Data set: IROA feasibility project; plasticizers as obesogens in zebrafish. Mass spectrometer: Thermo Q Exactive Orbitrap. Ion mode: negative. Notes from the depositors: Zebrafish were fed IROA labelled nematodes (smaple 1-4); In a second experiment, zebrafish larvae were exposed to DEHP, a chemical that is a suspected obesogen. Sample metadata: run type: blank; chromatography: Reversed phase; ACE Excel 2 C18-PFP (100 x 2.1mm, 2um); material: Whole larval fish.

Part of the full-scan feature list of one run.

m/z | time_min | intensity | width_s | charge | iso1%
133.014 | 8.13 | 1.5e4 | 2 | - | -
364.031 | 8.13 | 1.3e4 | 2 | - | -
293.103 | 8.13 | 1.2e5 | 2 | - | -
543.217 | 8.13 | 4.3e4 | 2 | - | -
261.093 | 8.13 | 3.3e4 | 2 | - | -
338.096 | 8.13 | 2.9e4 | 2 | - | -
227.092 | 8.13 | 2.4e4 | 3 | - | -
474.224 | 8.13 | 1.9e4 | 1 | - | -
132.995 | 8.13 | 1.7e4 | 2 | - | -
226.474 | 8.13 | 1.5e4 | 2 | - | -
605.185 | 8.13 | 1.5e4 | 2 | - | -
283.076 | 8.13 | 1.4e4 | 1 | - | -
362.095 | 8.14 | 1.1e5 | 3 | - | -
112.999 | 8.14 | 4.8e4 | 17 | - | -
352.065 | 8.14 | 2.0e4 | 3 | - | -
355.076 | 8.14 | 1.9e4 | 3 | - | -
229.071 | 8.14 | 1.5e4 | 2 | - | -
255.087 | 8.14 | 7.8e4 | 2 | - | -
92.007 | 8.14 | 6.5e4 | 7 | - | -
169.051 | 8.15 | 2.6e4 | 2 | - | -
185.027 | 8.15 | 1.7e4 | 3 | - | -
430.079 | 8.15 | 1.4e4 | 1 | - | -
283.081 | 8.15 | 1.9e4 | 1 | - | -
177.094 | 8.15 | 1.7e4 | 2 | - | -
91.026 | 8.15 | 1.4e4 | 22 | - | -
180.973 | 8.15 | 1.2e5 | 23 | - | -
248.960 | 8.15 | 6.9e4 | 22 | - | -
129.976 | 8.15 | 4.7e4 | 21 | - | -
112.989 | 8.15 | 3.1e4 | 8 | - | -
197.963 | 8.15 | 2.1e4 | 21 | - | -
172.941 | 8.15 | 1.7e4 | 19 | - | -
164.927 | 8.16 | 1.4e5 | 23 | - | -
92.928 | 8.16 | 1.4e5 | 1 | - | -
94.924 | 8.16 | 1.0e5 | 1 | - | -
104.953 | 8.16 | 7.8e4 | 21 | - | -
80.974 | 8.16 | 5.3e4 | 184 | - | -
166.924 | 8.16 | 5.0e4 | 22 | - | -
213.963 | 8.16 | 4.6e4 | 3 | - | -
170.943 | 8.16 | 2.0e4 | 22 | - | -
154.898 | 8.16 | 1.4e4 | 3 | - | -
240.928 | 8.16 | 1.8e4 | 21 | - | -
233.006 | 8.19 | 2.5e4 | 2 | - | -
331.139 | 8.19 | 1.8e4 | 3 | - | -
279.100 | 8.20 | 1.3e4 | 2 | - | -
264.106 | 8.21 | 9.5e4 | 2 | 1 | 17
294.118 | 8.21 | 4.8e4 | 2 | 1 | 24
289.129 | 8.21 | 2.9e4 | 2 | 1 | 22
185.082 | 8.21 | 2.4e4 | 2 | - | -
340.113 | 8.21 | 2.4e4 | 2 | - | -
302.135 | 8.21 | 1.2e5 | 2 | - | -
190.991 | 8.21 | 9.4e4 | 3 | 2 | 18
215.093 | 8.21 | 6.2e4 | 3 | 1 | 17
273.098 | 8.21 | 2.3e4 | 3 | - | -
370.123 | 8.21 | 1.9e4 | 2 | - | -
271.120 | 8.21 | 1.8e4 | 3 | - | -
92.025 | 8.22 | 3.8e4 | 4 | - | -
168.145 | 8.23 | 2.8e4 | 3 | - | -
102.949 | 8.23 | 1.3e4 | 22 | - | -
186.113 | 8.25 | 1.1e5 | 2 | 1 | 10
92.025 | 8.25 | 3.5e4 | 3 | - | -
145.087 | 8.25 | 3.0e4 | 2 | - | -
229.107 | 8.26 | 2.8e4 | 3 | - | -
164.102 | 8.27 | 7.0e4 | 2 | - | -
240.136 | 8.27 | 2.3e4 | 2 | - | -
92.025 | 8.28 | 3.4e4 | 3 | - | -
306.925 | 8.28 | 1.3e4 | 2 | - | -
372.902 | 8.29 | 1.8e4 | 20 | - | -
255.087 | 8.30 | 3.0e4 | 3 | - | -
257.103 | 8.31 | 3.1e4 | 2 | - | -
331.139 | 8.33 | 1.8e4 | 2 | - | -
226.928 | 8.34 | 1.5e4 | 22 | - | -
92.025 | 8.34 | 2.9e4 | 4 | - | -
247.119 | 8.35 | 3.7e4 | 2 | - | -
258.916 | 8.36 | 1.4e4 | 22 | - | -
159.066 | 8.37 | 2.2e4 | 3 | - | -
95.025 | 8.38 | 1.6e4 | 3 | - | -
160.976 | 8.38 | 1.4e4 | 22 | - | -
317.123 | 8.40 | 4.6e4 | 3 | 1 | 20
232.914 | 8.41 | 2.3e4 | 21 | - | -
215.092 | 8.42 | 2.3e4 | 3 | - | -
259.155 | 8.42 | 1.4e4 | 2 | - | -
185.082 | 8.43 | 3.3e4 | 3 | 1 | 6
217.108 | 8.43 | 1.6e4 | 3 | - | -
304.914 | 8.44 | 5.0e4 | 22 | - | -
100.004 | 8.44 | 4.7e4 | 5 | - | -
92.025 | 8.44 | 3.5e4 | 3 | - | -
110.036 | 8.44 | 2.5e4 | 8 | - | -
95.025 | 8.44 | 2.0e4 | 7 | - | -
375.166 | 8.45 | 2.2e4 | 3 | 1 | 18
329.159 | 8.45 | 1.5e4 | 3 | - | -
82.971 | 8.45 | 1.4e4 | 6 | - | -
378.919 | 8.46 | 3.0e4 | 20 | - | -
365.137 | 8.46 | 1.8e4 | 4 | - | -
446.906 | 8.46 | 1.6e4 | 20 | - | -
238.931 | 8.46 | 1.6e4 | 21 | - | -
310.930 | 8.46 | 5.0e4 | 21 | - | -
316.947 | 8.46 | 2.2e4 | 21 | - | -
259.155 | 8.47 | 1.7e4 | 2 | - | -
112.989 | 8.48 | 2.7e4 | 11 | - | -
98.024 | 8.49 | 3.1e4 | 9 | - | -
114.990 | 8.49 | 2.2e4 | 23 | - | -
146.966 | 8.49 | 1.7e4 | 3 | - | -
135.971 | 8.49 | 1.3e4 | 23 | - | -
190.928 | 8.49 | 1.0e5 | 140 | - | -
178.949 | 8.49 | 5.0e4 | 50 | - | -
170.871 | 8.49 | 3.7e4 | 1 | - | -
170.834 | 8.49 | 3.1e4 | 1 | - | -
71.011 | 8.49 | 3.0e4 | 3 | - | -
176.960 | 8.49 | 3.0e4 | 50 | - | -
126.881 | 8.49 | 2.5e4 | 1 | - | -
172.868 | 8.49 | 2.5e4 | 1 | - | -
187.097 | 8.49 | 2.0e4 | 6 | - | -
146.025 | 8.49 | 1.6e4 | 2 | - | -
128.959 | 8.49 | 1.3e4 | 22 | - | -
164.836 | 8.50 | 6.5e4 | 1 | - | -
273.098 | 8.50 | 3.2e4 | 2 | - | -
168.836 | 8.50 | 2.7e4 | 1 | - | -
172.830 | 8.50 | 2.6e4 | 1 | - | -
157.025 | 8.50 | 1.4e4 | 1 | - | -
312.023 | 8.50 | 2.5e4 | 1 | - | -
306.007 | 8.50 | 1.8e4 | 3 | - | -
227.093 | 8.50 | 1.5e4 | 1 | - | -
241.961 | 8.51 | 5.5e4 | 3 | - | -
159.006 | 8.51 | 4.3e4 | 2 | - | -
525.101 | 8.51 | 4.0e4 | 2 | - | -
132.030 | 8.51 | 2.7e4 | 2 | - | -
509.137 | 8.51 | 9.9e4 | 2 | 1 | 21
344.058 | 8.51 | 7.8e4 | 3 | - | -
92.007 | 8.51 | 6.8e4 | 28 | - | -
549.126 | 8.51 | 4.4e4 | 2 | - | -
758.187 | 8.51 | 3.4e4 | 1 | - | -
742.226 | 8.51 | 1.0e5 | 2 | 1 | 29
362.040 | 8.51 | 4.9e4 | 3 | - | -
531.116 | 8.51 | 3.7e4 | 2 | - | -
330.059 | 8.51 | 1.7e4 | 2 | - | -
86.024 | 8.51 | 1.5e4 | 2 | - | -
736.211 | 8.52 | 8.1e4 | 1 | - | -
503.122 | 8.52 | 5.3e4 | 2 | - | -
452.008 | 8.52 | 2.8e4 | 4 | - | -
73.065 | 8.52 | 1.8e4 | 1 | - | -
290.041 | 8.52 | 1.3e5 | 3 | 1 | 23
232.451 | 8.52 | 1.2e5 | 2 | - | -
231.709 | 8.52 | 7.5e4 | 2 | - | -
257.934 | 8.52 | 5.0e4 | 3 | - | -
317.038 | 8.52 | 4.2e4 | 3 | - | -
167.035 | 8.52 | 3.4e4 | 3 | - | -
157.801 | 8.52 | 1.6e4 | 2 | - | -
384.022 | 8.53 | 9.1e4 | 3 | - | -
352.040 | 8.53 | 2.0e4 | 2 | - | -
390.040 | 8.53 | 3.1e4 | 2 | - | -
175.097 | 8.53 | 2.9e4 | 10 | - | -
123.045 | 8.53 | 2.4e4 | 2 | - | -
168.989 | 8.53 | 1.5e4 | 10 | - | -
164.836 | 8.54 | 6.0e4 | 1 | - | -
170.871 | 8.54 | 3.3e4 | 1 | - | -
126.881 | 8.54 | 2.8e4 | 1 | - | -
168.836 | 8.54 | 2.8e4 | 1 | - | -
170.834 | 8.54 | 2.6e4 | 1 | - | -
172.831 | 8.54 | 2.4e4 | 1 | - | -
172.868 | 8.54 | 2.3e4 | 1 | - | -
158.847 | 8.54 | 1.6e4 | 1 | - | -
128.959 | 8.54 | 1.6e4 | 88 | - | -
129.030 | 8.54 | 1.5e4 | 5 | - | -
128.878 | 8.54 | 1.5e4 | 1 | - | -
146.939 | 8.54 | 8.3e4 | 89 | - | -
175.959 | 8.54 | 6.7e4 | 89 | - | -
110.036 | 8.54 | 2.3e4 | 15 | - | -
197.963 | 8.54 | 2.2e4 | 21 | - | -
90.999 | 8.54 | 1.8e4 | 27 | - | -
218.946 | 8.54 | 1.7e4 | 20 | - | -
123.902 | 8.54 | 1.3e4 | 18 | - | -
164.927 | 8.55 | 1.3e5 | 88 | - | -
164.957 | 8.55 | 4.7e4 | 88 | - | -
84.008 | 8.55 | 3.6e4 | 16 | - | -
361.224 | 8.55 | 2.7e4 | 2 | - | -
103.014 | 8.55 | 1.9e4 | 25 | - | -
78.958 | 8.55 | 1.4e4 | 12 | - | -
132.056 | 8.55 | 1.3e4 | 5 | - | -
121.030 | 8.56 | 1.0e5 | 3 | - | -
226.928 | 8.56 | 1.4e4 | 72 | - | -
92.025 | 8.57 | 3.0e4 | 6 | - | -
329.160 | 8.57 | 2.7e4 | 2 | 1 | 22
263.051 | 8.57 | 1.9e4 | 2 | - | -
92.928 | 8.57 | 1.5e4 | 3 | - | -
195.063 | 8.57 | 1.2e5 | 2 | 1 | 8
257.034 | 8.57 | 3.0e4 | 2 | 1 | 8
365.137 | 8.57 | 1.7e4 | 2 | - | -
241.107 | 8.59 | 2.1e4 | 3 | 1 | 8
317.161 | 8.59 | 1.9e4 | 2 | 1 | 12
84.990 | 8.59 | 2.3e4 | 12 | - | -
82.971 | 8.59 | 1.5e4 | 9 | - | -
192.018 | 8.59 | 1.4e4 | 2 | - | -
273.098 | 8.60 | 1.6e4 | 4 | - | -
317.123 | 8.61 | 4.2e4 | 2 | 1 | 17
271.118 | 8.61 | 2.1e4 | 2 | - | -
307.095 | 8.62 | 1.8e4 | 2 | - | -
176.952 | 8.62 | 1.4e4 | 89 | - | -
180.900 | 8.62 | 1.5e4 | 88 | - | -
178.949 | 8.63 | 4.3e4 | 89 | - | -
229.108 | 8.63 | 2.0e4 | 6 | - | -
